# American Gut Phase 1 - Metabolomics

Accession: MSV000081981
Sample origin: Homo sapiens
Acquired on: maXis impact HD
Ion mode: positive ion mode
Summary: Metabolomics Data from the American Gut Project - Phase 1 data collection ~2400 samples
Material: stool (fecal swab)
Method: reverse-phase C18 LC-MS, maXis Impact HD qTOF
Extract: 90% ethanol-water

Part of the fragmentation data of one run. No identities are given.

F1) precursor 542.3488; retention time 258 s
  80.0542,6.9
  87.0442,7.3
  122.0218,9.5
  123.1196,8.1
  124.0809,11.0
  133.0860,24.5
  175.0933,7.1
  177.1119,19.5
  189.1269,6.9
  197.1349,8.5
  199.1246,12.4
  213.1659,9.3
  239.1790,7.3
  260.1467,8.7
  283.3503,7.7
  470.3035,8.3
  485.3067,7.3
  487.2285,7.1
  488.3139,19.1
  491.2260,7.5
  503.3163,8.5
  506.3296,7.7
  522.3188,8.3
  523.3013,7.3
  527.3151,7.9
  534.2878,10.3
  540.3625,10.1
  542.3505,100.0

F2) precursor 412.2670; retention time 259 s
  89.0523,7.8
  101.0788,7.1
  103.0372,7.1
  107.0870,9.1
  121.0645,11.3
  121.0969,6.1
  131.0837,7.4
  135.0658,6.9
  180.1038,6.9
  182.1286,11.5
  206.1612,8.8
  209.1425,8.8
  211.1144,10.0
  222.0816,6.4
  226.1766,11.5
  241.1960,6.4
  274.9328,9.6
  307.1967,7.1
  321.0667,7.1
  335.1778,9.8
  339.1323,7.1
  347.6876,7.8
  349.1723,6.9
  353.0692,12.0
  353.1900,11.5
  382.2425,6.4
  390.1469,10.3
  412.2679,100.0

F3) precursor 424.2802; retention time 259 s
  133.0823,2.8
  141.1142,3.0
  145.0968,3.6
  152.1463,4.2
  156.0907,2.9
  165.1283,5.6
  178.9889,2.9
  183.1180,2.9
  185.1366,3.3
  205.0982,3.1
  216.2766,3.8
  237.1682,3.0
  245.1495,3.2
  341.2452,2.9
  350.2201,6.7
  363.0154,3.4
  364.1902,2.7
  381.1708,3.3
  383.0944,3.0
  391.2212,3.5
  403.1399,2.7
  405.0901,3.1
  407.3378,2.8
  408.2376,3.0
  408.6557,3.0
  422.2027,3.0
  422.2904,2.7
  424.2842,100.0

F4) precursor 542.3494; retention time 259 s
  80.0550,20.8
  89.0587,43.7
  102.0662,12.7
  111.0729,15.3
  124.0788,36.7
  133.0866,77.4
  143.0840,12.7
  146.0902,15.6
  159.1206,13.0
  166.0927,15.3
  177.1109,52.6
  188.1035,12.4
  198.1216,15.9
  199.1241,35.0
  217.1068,14.2
  221.1403,23.1
  243.1495,23.4
  254.1379,16.2
  470.3121,16.5
  471.3102,17.3
  481.2611,13.9
  488.3159,17.1
  500.5162,11.8
  506.3023,12.7
  524.3318,12.1
  540.1772,12.4
  540.3274,13.6
  542.3558,100.0

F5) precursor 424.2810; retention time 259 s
  93.0642,1.8
  108.9849,2.2
  133.0861,3.6
  145.1027,1.8
  147.0805,2.4
  189.1343,2.6
  196.9796,1.8
  231.0875,2.3
  249.1783,1.9
  277.9405,2.1
  281.1851,2.1
  282.1813,2.7
  284.2000,2.5
  308.2002,3.5
  317.1743,1.8
  355.2771,2.6
  367.1753,2.0
  371.2526,2.8
  372.2568,2.5
  376.6932,2.7
  383.0982,5.1
  386.2384,2.1
  387.2549,3.1
  406.2595,3.0
  410.1952,2.4
  417.1780,3.5
  422.3059,3.7
  424.2838,100.0

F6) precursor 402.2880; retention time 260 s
  81.0730,6.3
  123.0812,7.0
  124.1182,6.1
  141.0966,7.6
  144.1030,10.5
  146.0712,6.5
  155.0852,6.1
  155.1416,12.8
  158.2012,7.0
  163.1469,16.2
  195.1773,6.5
  198.1317,6.5
  199.1459,8.4
  199.1677,8.2
  202.1076,7.2
  223.1575,6.9
  269.9321,7.4
  295.1697,6.1
  299.0001,7.2
  309.1861,6.3
  349.2166,6.9
  366.9962,7.0
  367.2209,22.1
  370.2792,6.3
  378.9979,6.1
  385.2363,11.8
  400.3121,8.4
  402.2826,100.0

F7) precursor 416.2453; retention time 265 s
  86.0065,7.8
  107.0872,8.2
  115.0630,6.9
  124.0713,7.1
  125.1004,7.5
  132.0126,34.4
  133.0988,9.3
  133.9690,6.7
  147.1214,8.4
  173.1120,14.0
  179.1805,6.7
  184.1166,14.9
  186.0879,6.9
  187.0787,39.7
  189.0809,8.4
  221.1271,16.4
  230.1214,100.0
  231.1217,24.2
  251.1603,8.4
  272.2584,7.5
  275.1970,7.5
  302.1421,14.9
  303.1429,7.8
  343.2281,6.9
  356.1810,7.8
  396.2780,7.1
  414.2215,8.0
  416.2460,66.7

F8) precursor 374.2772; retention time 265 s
  119.0869,11.9
  131.0841,6.6
  133.1001,12.3
  135.1144,6.3
  147.1172,13.5
  159.1169,15.7
  161.1310,14.8
  169.1018,5.2
  171.1172,6.9
  175.1468,7.5
  181.1200,10.4
  185.1313,9.5
  187.1529,5.3
  199.1457,5.6
  211.1509,16.7
  213.1667,9.3
  227.1786,9.3
  241.1923,7.6
  245.1515,15.8
  247.1655,25.0
  259.1646,5.7
  261.1830,7.7
  301.2176,6.1
  337.2563,9.5
  355.2623,100.0
  356.2691,31.6
  357.2593,5.8
  374.2766,19.0

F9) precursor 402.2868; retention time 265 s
  79.0536,5.9
  85.0276,8.4
  92.0627,4.1
  95.0862,4.6
  115.9576,6.3
  121.1000,5.0
  129.0678,4.0
  144.0994,7.6
  145.1070,4.3
  146.0312,4.1
  157.0918,4.7
  160.1282,5.1
  181.1653,4.7
  226.1683,7.3
  237.9746,4.4
  239.1684,6.0
  249.0674,4.6
  250.1655,4.6
  269.8604,4.3
  289.1212,4.1
  303.2025,5.0
  319.2233,4.3
  325.1532,4.3
  342.9942,5.3
  377.9986,11.7
  379.0001,4.1
  383.2993,5.0
  402.2828,100.0

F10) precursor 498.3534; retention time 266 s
  89.0602,17.3
  117.0995,11.8
  133.0915,13.9
  134.9897,8.7
  139.0778,7.2
  144.0842,7.8
  148.0723,7.2
  163.0150,8.1
  171.1123,12.4
  183.1142,14.2
  197.1156,8.4
  214.0690,8.4
  215.1122,10.4
  219.1387,10.4
  250.1826,15.6
  268.1296,10.4
  304.0770,8.4
  353.2048,10.1
  371.2196,10.7
  413.2024,10.7
  442.1733,10.4
  464.2751,14.7
  465.2914,15.0
  466.2343,8.7
  479.3191,13.0
  480.3473,23.4
  496.3435,18.5
  498.3547,100.0

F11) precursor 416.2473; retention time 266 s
  83.0890,5.0
  100.0757,4.6
  121.1068,4.7
  126.1291,5.9
  130.0638,4.4
  132.0112,27.4
  155.1166,7.0
  175.1477,4.4
  184.1132,10.2
  185.1420,4.8
  187.0772,18.5
  188.0849,4.4
  188.1544,4.3
  230.1203,89.6
  231.1269,17.3
  236.1656,4.3
  279.2169,4.3
  282.1332,4.4
  315.2082,4.4
  337.6590,4.4
  356.1747,4.4
  371.2444,9.9
  381.3129,8.2
  381.3841,4.4
  383.8571,4.3
  414.0461,4.3
  414.2906,6.7
  416.2477,100.0

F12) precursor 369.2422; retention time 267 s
  121.1028,9.9
  145.1023,17.2
  157.1072,20.2
  171.1142,14.1
  175.1134,13.0
  183.1163,14.5
  185.0987,12.4
  185.1343,10.1
  187.1147,12.0
  195.1175,11.4
  197.1362,13.4
  200.0405,10.1
  209.1370,13.8
  211.1474,17.1
  215.1423,13.2
  223.1490,15.9
  227.1432,17.2
  239.1415,13.8
  241.1580,13.6
  255.1710,10.1
  281.1854,15.3
  293.2005,9.9
  297.1834,11.4
  335.2339,24.4
  351.2318,79.4
  353.2457,78.7
  354.2504,18.6
  369.2443,100.0

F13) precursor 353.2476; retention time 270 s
  143.0853,11.8
  145.1025,10.2
  157.1023,7.5
  169.1014,10.6
  170.1090,5.9
  171.1178,7.0
  183.1170,13.4
  185.1310,9.2
  195.1186,5.3
  196.1249,5.6
  197.1306,4.0
  199.1498,4.3
  209.1322,8.6
  210.1396,7.7
  225.1655,7.3
  227.1426,11.4
  235.1493,11.6
  245.1537,31.9
  246.1557,5.4
  253.1592,16.0
  271.1694,34.8
  272.1721,4.9
  285.1847,11.0
  297.1864,16.7
  317.2268,10.3
  335.2368,30.1
  336.2410,7.3
  353.2488,100.0

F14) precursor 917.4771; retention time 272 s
  121.0992,16.7
  124.0815,12.4
  127.0400,21.8
  145.0484,52.1
  159.1184,15.8
  163.0592,91.5
  164.0604,16.4
  229.1915,10.9
  253.1978,32.7
  271.2076,30.0
  272.2128,13.3
  289.0990,10.9
  316.1847,14.2
  324.9235,11.5
  325.1107,100.0
  356.2812,11.8
  395.3027,22.7
  413.3026,78.5
  414.3099,35.8
  431.3207,88.8
  432.3199,24.2
  434.2404,12.4
  467.3029,15.1
  501.3110,10.9
  554.3135,10.9
  617.1555,13.9
  781.3846,12.4
  832.4280,12.1

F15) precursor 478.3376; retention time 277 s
  136.0801,9.7
  149.0397,7.5
  173.0711,6.2
  177.1200,8.0
  199.1530,8.0
  251.1810,7.5
  270.7003,6.7
  283.1715,6.9
  285.1839,8.8
  290.1662,6.7
  295.0542,9.1
  301.1530,6.9
  325.1431,8.0
  355.1491,8.2
  395.1577,8.2
  411.2024,7.1
  413.1933,7.8
  414.1760,9.1
  415.1658,6.9
  417.1598,7.5
  431.1779,14.9
  433.1566,7.1
  449.1766,9.1
  461.2166,7.3
  475.3259,7.8
  476.2808,9.7
  476.3038,9.7
  478.3322,100.0

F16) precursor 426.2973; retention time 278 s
  85.0274,1.6
  125.1363,1.3
  130.0638,1.4
  136.1191,2.1
  145.1016,1.5
  151.1508,1.9
  171.1393,1.4
  181.1600,1.3
  186.1243,1.3
  213.2145,1.4
  214.1555,1.7
  267.0799,1.6
  272.2505,1.6
  274.2763,1.8
  293.2016,1.3
  309.2282,2.1
  356.2693,1.5
  365.1964,2.7
  371.2688,2.5
  372.2487,1.7
  408.2375,2.1
  408.2935,4.0
  409.1640,1.4
  409.1933,1.6
  410.3046,3.6
  411.2950,1.7
  424.3078,2.0
  426.3000,100.0

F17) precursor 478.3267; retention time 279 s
  147.8400,5.8
  159.1220,6.6
  162.1277,6.4
  198.1347,7.5
  205.0887,5.5
  216.0269,5.5
  221.1451,6.4
  222.9811,5.5
  223.1541,9.8
  246.9525,5.6
  277.2158,6.0
  302.1909,5.5
  306.2070,8.7
  328.1563,5.5
  331.1976,5.3
  337.2528,5.6
  342.1622,6.6
  362.2552,7.7
  377.1385,5.5
  395.1656,6.2
  398.1443,5.3
  413.1661,16.0
  414.1839,5.8
  425.3416,5.3
  431.1772,10.4
  458.2209,10.4
  465.1431,6.2
  478.3333,100.0

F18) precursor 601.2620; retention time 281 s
  89.0581,13.6
  133.0820,7.0
  168.0395,8.1
  198.0907,6.4
  210.1158,6.6
  211.1178,14.6
  213.1298,12.1
  221.1383,10.6
  225.1058,7.4
  228.0845,7.8
  235.1475,6.1
  239.1494,10.8
  271.1433,10.0
  287.1220,9.3
  297.0944,7.2
  299.1396,100.0
  300.1413,29.0
  301.1459,10.8
  303.1389,11.9
  305.1511,7.8
  350.1630,6.4
  386.2068,7.8
  396.2137,6.1
  445.8600,8.7
  449.1903,6.4
  540.3171,8.3
  599.2706,9.9
  601.2615,6.1

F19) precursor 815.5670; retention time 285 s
  159.1169,1.8
  185.1342,1.6
  199.1482,2.5
  213.1646,4.7
  227.1795,2.5
  245.1531,4.3
  254.2015,1.8
  259.1699,2.1
  273.1857,1.7
  319.2411,2.0
  335.2362,2.0
  337.2539,3.7
  353.2452,4.2
  355.2635,100.0
  356.2667,23.6
  357.2688,3.5
  371.2579,14.4
  372.2608,3.5
  373.2740,56.7
  374.2780,12.9
  389.2695,1.6
  391.2846,4.5
  781.5586,1.6
  797.5575,2.3
  798.5541,2.1
  799.5751,5.0
  800.5725,2.0
  815.5633,4.0

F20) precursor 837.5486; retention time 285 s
  213.1645,2.8
  337.2525,2.2
  355.2636,86.9
  356.2671,21.8
  357.2696,4.2
  372.2623,2.7
  373.2735,52.9
  374.2765,12.8
  375.2824,2.9
  391.2855,4.4
  425.3113,2.2
  426.3217,38.8
  427.3243,13.0
  428.3260,1.9
  429.2619,33.0
  430.2622,9.0
  431.2771,100.0
  432.2809,22.6
  433.2818,2.4
  449.2878,7.8
  463.2369,2.1
  465.2518,2.6
  632.4104,1.9
  817.5823,21.5
  818.5879,12.7
  819.5869,3.0
  835.6184,2.0
  837.5419,3.8

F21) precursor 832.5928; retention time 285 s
  193.1241,2.2
  199.1472,2.2
  213.1643,3.2
  245.1529,3.3
  337.2509,5.8
  353.2480,2.5
  355.2633,100.0
  356.2667,22.7
  357.2722,3.2
  371.2577,9.0
  372.2636,3.1
  373.2732,57.4
  374.2772,10.5
  391.2853,5.5
  424.3062,14.8
  425.3114,3.5
  426.3208,52.1
  427.3237,11.0
  429.2610,15.0
  430.2675,2.6
  431.2758,3.7
  447.2427,2.4
  465.2589,2.3
  632.4166,3.4
  799.5805,2.7
  817.5848,25.0
  818.5840,11.7
  819.5894,2.5

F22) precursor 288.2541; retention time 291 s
  84.0777,11.1
  88.0782,13.6
  95.0835,8.3
  115.9997,6.3
  151.1321,9.5
  169.1636,6.7
  170.1721,12.7
  194.9058,6.0
  242.2437,15.9
  244.9064,6.7
  269.1243,7.3
  270.2437,9.8
  270.7047,10.5
  272.1644,9.5
  283.0835,5.4
  288.2504,100.0

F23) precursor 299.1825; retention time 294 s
  89.0600,6.8
  121.0627,7.7
  129.0719,9.0
  163.1522,7.4
  179.1415,14.9
  206.1233,7.4
  235.1612,5.6
  239.1601,7.1
  241.1088,8.7
  242.1168,6.5
  256.2612,7.4
  258.1371,9.6
  259.1626,9.0
  265.0952,6.8
  266.1497,8.1
  277.1439,10.8
  278.9274,7.1
  279.2369,9.9
  282.2461,5.0
  288.1156,12.1
  299.1846,100.0

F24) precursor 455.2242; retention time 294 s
  109.0667,9.4
  131.0845,9.2
  167.0456,7.8
  177.1303,10.0
  177.1541,11.3
  179.1057,7.6
  213.1618,14.0
  227.1797,8.6
  271.2340,7.8
  273.1834,7.8
  276.1671,10.0
  300.2220,9.4
  311.1944,10.2
  335.1812,11.9
  354.6545,11.6
  395.2043,21.3
  397.2053,12.1
  399.3311,25.6
  400.3270,9.4
  417.3365,28.6
  430.5059,14.8
  434.3019,12.9
  435.2857,7.8
  452.3331,9.7
  453.1697,8.9
  453.2497,16.7
  453.3077,24.3
  455.2251,100.0

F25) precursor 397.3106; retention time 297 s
  81.0709,21.6
  85.0325,20.2
  93.0686,33.6
  107.0876,32.1
  135.1145,22.4
  143.0454,28.4
  149.0139,21.6
  159.1151,47.0
  160.1322,29.1
  171.1093,23.9
  175.1448,20.9
  199.1482,32.8
  253.7290,23.9
  255.1387,24.6
  275.1965,29.8
  279.2326,22.4
  283.9425,20.9
  315.2388,21.6
  317.2513,23.9
  322.8746,22.4
  336.9972,53.0
  337.1938,32.1
  374.2284,23.9
  376.9632,32.8
  389.1882,29.1
  395.2401,21.6
  395.3105,38.0
  397.3062,100.0

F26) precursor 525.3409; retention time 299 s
  109.1050,6.6
  113.0657,7.6
  133.1064,7.0
  159.1191,7.6
  165.1558,6.0
  197.0804,5.6
  210.1374,6.4
  225.1537,9.2
  227.1910,7.0
  245.1610,6.4
  247.1706,6.2
  260.0848,5.2
  287.1626,6.4
  319.2490,6.6
  337.2596,13.4
  345.1671,11.6
  355.2627,100.0
  356.2679,29.3
  357.2635,16.8
  373.2769,38.3
  374.2741,7.0
  375.2662,6.0
  445.2665,6.6
  448.2574,7.6
  460.1727,5.4
  466.7941,5.8
  469.1741,7.8
  523.3248,38.7

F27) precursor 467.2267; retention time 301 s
  85.0611,6.8
  133.0832,6.8
  147.1145,15.6
  159.1172,6.8
  163.1046,5.3
  171.1399,64.3
  172.1367,5.9
  187.1506,11.5
  199.0780,7.7
  227.1388,10.6
  287.1577,7.7
  319.0496,8.6
  347.1779,12.3
  372.2598,6.2
  379.2705,5.9
  391.1446,7.9
  407.1849,9.3
  409.2165,6.4
  413.2750,7.0
  415.3190,6.8
  446.1371,5.9
  447.3299,7.0
  447.8022,5.5
  453.3065,19.8
  464.3141,11.0
  464.9457,6.4
  465.1819,7.0
  467.2275,100.0

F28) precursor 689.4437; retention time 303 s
  133.1021,19.0
  147.1165,9.7
  160.1108,7.7
  170.0638,9.4
  172.0537,8.2
  178.0796,9.1
  181.1230,8.8
  203.1382,9.9
  221.1527,8.2
  239.1811,8.2
  259.1586,9.7
  280.2543,14.5
  301.1982,11.4
  312.1602,8.8
  337.2536,15.6
  338.2520,12.8
  355.2637,100.0
  356.2673,21.6
  373.2755,55.7
  374.2319,8.5
  374.2749,16.5
  391.2827,31.0
  413.2764,9.1
  427.1685,8.0
  577.2177,12.5
  631.6871,8.2
  668.1760,8.0
  686.3775,8.0

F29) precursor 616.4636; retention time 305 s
  164.9592,47.3
  204.9733,47.3
  210.9239,55.6
  228.9080,38.0
  229.9189,41.0
  243.9418,100.0
  244.9267,47.8
  245.9373,81.9
  246.9181,52.7
  247.9365,94.6
  248.9164,77.1
  267.9418,81.9
  269.9320,99.5
  274.9346,71.7
  285.9520,64.4
  287.9535,53.7
  289.9422,48.3
  291.9361,56.1
  311.9447,56.1
  331.9517,53.7
  351.9601,55.6
  393.9712,99.0
  411.9833,45.4
  413.9761,62.9
  475.9944,50.2
  477.9901,52.7
  540.0110,88.3
  616.4692,81.0

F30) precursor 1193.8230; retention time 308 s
  121.0973,1.2
  337.2550,1.5
  355.2672,2.5
  357.2816,1.5
  373.2775,5.0
  374.2747,2.4
  391.2838,5.4
  392.2870,1.2
  393.2888,1.4
  408.3097,4.9
  413.2667,100.0
  414.2693,30.8
  415.2780,6.2
  416.1779,1.2
  431.2765,5.3
  432.2776,3.2
  608.3983,1.5
  608.9109,1.4
  609.4123,1.4
  793.0570,1.2
  801.0407,2.1
  802.8863,1.1
  803.5391,29.0
  804.0377,1.9
  804.5449,13.2
  805.5442,3.1
  1193.8262,1.8
